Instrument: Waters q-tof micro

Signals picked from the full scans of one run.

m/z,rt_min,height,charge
810.756,8.13,1.1e4,1
909.805,8.13,4.3e3,1
815.711,8.13,3.9e3,1
913.761,8.13,3.1e3,-
831.685,8.13,2.5e3,1
949.837,8.13,1.4e3,-
887.753,8.13,4.2e3,-
929.737,8.13,2.9e3,-
903.724,8.14,2.7e3,-
854.709,8.14,1.5e3,-
1004.862,8.14,1.7e3,-
895.754,8.14,1.4e3,-
945.780,8.14,1.4e3,-
904.726,8.15,1.9e3,-
930.762,8.15,1.4e3,-
887.744,8.15,2.5e3,-
999.772,8.15,1.9e3,-
961.770,8.15,1.9e3,1
920.775,8.15,1.6e3,-
853.711,8.15,1.3e3,-
869.708,8.15,1.3e3,-
940.833,8.15,4.0e3,-
936.758,8.15,1.9e3,-
1079.947,8.15,1.8e3,1
983.798,8.15,1.7e3,1
946.800,8.15,1.6e3,-
195.126,8.15,1.5e3,-
935.742,8.16,2.7e3,1
829.721,8.16,1.5e3,-
919.773,8.16,2.6e3,-
834.792,8.17,6.3e3,1
884.806,8.17,4.2e3,-
813.730,8.17,2.8e3,-
890.796,8.17,2.6e3,-
829.707,8.17,1.6e3,1
860.804,8.17,1.6e3,-
839.750,8.17,3.2e3,-
957.773,8.17,1.8e3,-
808.776,8.17,6.7e3,1
708.505,8.17,1.5e3,-
914.815,8.18,7.5e3,-
855.733,8.18,3.0e3,-
986.856,8.18,2.0e3,1
835.780,8.18,1.9e3,-
960.810,8.18,1.4e3,-
858.793,8.19,1.9e3,-
932.763,8.19,1.6e3,-
959.889,8.19,1.3e3,-
931.848,8.19,1.1e4,-
920.829,8.19,2.5e3,-
1054.943,8.19,1.6e3,-
961.841,8.19,1.5e3,-
966.844,8.20,1.7e3,-
933.872,8.20,2.7e3,-
926.748,8.20,1.7e3,-
603.536,8.20,2.8e3,1
958.882,8.20,2.5e3,-
935.802,8.20,1.3e3,-
158.966,8.21,1.8e3,-
722.514,8.21,1.8e3,-
938.847,8.21,1.5e3,-
932.859,8.21,6.9e3,-
920.858,8.21,1.9e3,-
886.821,8.21,1.4e3,-
906.839,8.21,1.1e4,-
910.820,8.21,9.2e3,1
949.756,8.21,6.7e3,1
915.804,8.21,2.9e3,-
920.840,8.21,2.9e3,-
790.561,8.21,1.8e3,-
937.848,8.21,1.5e3,-
577.520,8.22,8.3e3,1
860.790,8.22,1.5e3,-
884.802,8.22,1.1e4,-
894.820,8.23,2.6e3,-
664.479,8.23,1.4e3,-
880.821,8.23,9.9e3,-
885.810,8.23,6.6e3,-
889.767,8.23,2.8e3,-
907.865,8.23,1.8e3,-
579.530,8.23,1.8e3,1
833.766,8.23,1.4e3,-
721.519,8.24,2.4e3,-
1004.873,8.24,1.4e3,-
935.812,8.24,1.8e3,-
551.505,8.25,9.4e3,-
859.781,8.25,2.2e3,-
960.824,8.26,3.9e3,-
858.788,8.26,4.4e3,-
860.801,8.26,2.4e3,-
956.859,8.26,7.4e3,-
664.457,8.26,3.5e3,-
147.117,8.26,1.5e3,-
1019.957,8.26,1.4e3,-
673.589,8.27,8.0e3,1
695.654,8.27,1.6e3,-
790.568,8.27,1.5e3,-
668.634,8.27,9.7e3,1
161.133,8.27,3.2e3,-
935.797,8.27,2.9e3,-
175.149,8.27,1.5e3,-
135.117,8.28,2.2e3,-
962.830,8.28,1.9e3,-
243.211,8.28,1.6e3,-
1020.955,8.28,1.4e3,-
149.133,8.28,1.3e3,-
933.789,8.28,1.1e4,-
969.860,8.28,4.4e3,1
694.649,8.28,3.0e3,-
873.730,8.28,2.2e3,-
980.865,8.29,7.1e3,1
957.861,8.29,4.0e3,-
1006.881,8.29,2.3e3,-
699.602,8.29,2.3e3,-
934.795,8.30,8.4e3,-
952.848,8.30,2.9e3,-
901.837,8.30,1.4e3,-
834.791,8.30,1.1e4,1
952.828,8.30,2.7e3,-
817.763,8.30,2.0e3,1
951.780,8.30,1.6e3,-
721.666,8.30,1.4e3,-
839.753,8.30,9.5e3,-
921.790,8.30,4.4e3,1
862.815,8.30,3.2e3,-
563.540,8.30,3.1e3,1
841.754,8.30,2.2e3,-
958.872,8.30,1.9e3,-
982.870,8.31,3.0e3,-
875.816,8.31,2.8e3,-
561.526,8.31,2.3e3,1
841.743,8.31,1.7e3,-
959.806,8.31,7.9e3,1
995.876,8.31,3.0e3,-
985.820,8.31,2.4e3,1
664.452,8.31,1.9e3,-
986.817,8.31,1.5e3,-
725.618,8.31,1.5e3,-
996.867,8.31,1.4e3,-
861.810,8.32,3.8e3,-
937.764,8.32,3.1e3,1
857.736,8.32,2.3e3,-
720.665,8.32,2.0e3,1
746.683,8.32,1.4e3,1
938.763,8.32,1.8e3,1
915.769,8.32,1.6e3,-
895.774,8.32,1.1e4,1
809.777,8.32,5.5e3,1
975.778,8.32,4.6e3,1
996.884,8.32,1.9e3,1
839.780,8.33,5.7e3,-
535.508,8.33,4.1e3,1
843.740,8.33,3.2e3,1
1007.881,8.33,1.8e3,-
901.818,8.33,1.5e3,-
813.731,8.33,8.9e3,1
860.809,8.33,4.6e3,-
792.751,8.33,2.0e3,1
866.756,8.33,1.3e3,-
808.775,8.33,9.5e3,-
911.748,8.33,7.5e3,1
829.709,8.33,6.5e3,1
849.801,8.33,3.4e3,-
893.811,8.33,1.7e3,-
836.799,8.34,3.8e3,-
791.747,8.34,2.1e3,-
931.759,8.34,1.5e3,-
810.778,8.34,1.9e3,1
537.524,8.35,3.4e3,1
782.757,8.35,2.4e3,1
1066.912,8.35,2.2e3,-
1041.901,8.35,2.0e3,1
886.824,8.35,1.9e3,-
839.745,8.35,5.4e3,-
787.714,8.35,3.0e3,1
951.761,8.35,1.7e3,-
1066.931,8.35,1.6e3,1
1002.796,8.35,1.4e3,-
869.757,8.35,9.1e3,1
839.797,8.35,2.8e3,-
509.492,8.35,2.6e3,-
884.803,8.35,2.1e3,-
889.762,8.35,1.5e3,-
803.687,8.35,1.5e3,-
913.745,8.35,1.4e3,1
885.731,8.36,8.6e3,1
839.737,8.36,4.2e3,-
1040.895,8.36,2.9e3,-
941.787,8.36,1.4e3,1
1041.917,8.36,1.4e3,-
918.824,8.37,2.4e3,-
1001.795,8.37,1.7e3,-
957.767,8.37,1.4e3,-
301.141,8.37,1.3e3,-
838.787,8.37,9.2e3,1
843.744,8.37,3.8e3,1
867.808,8.37,2.1e3,-
879.802,8.37,1.9e3,-
90.977,8.37,1.8e3,-
871.728,8.37,1.5e3,-
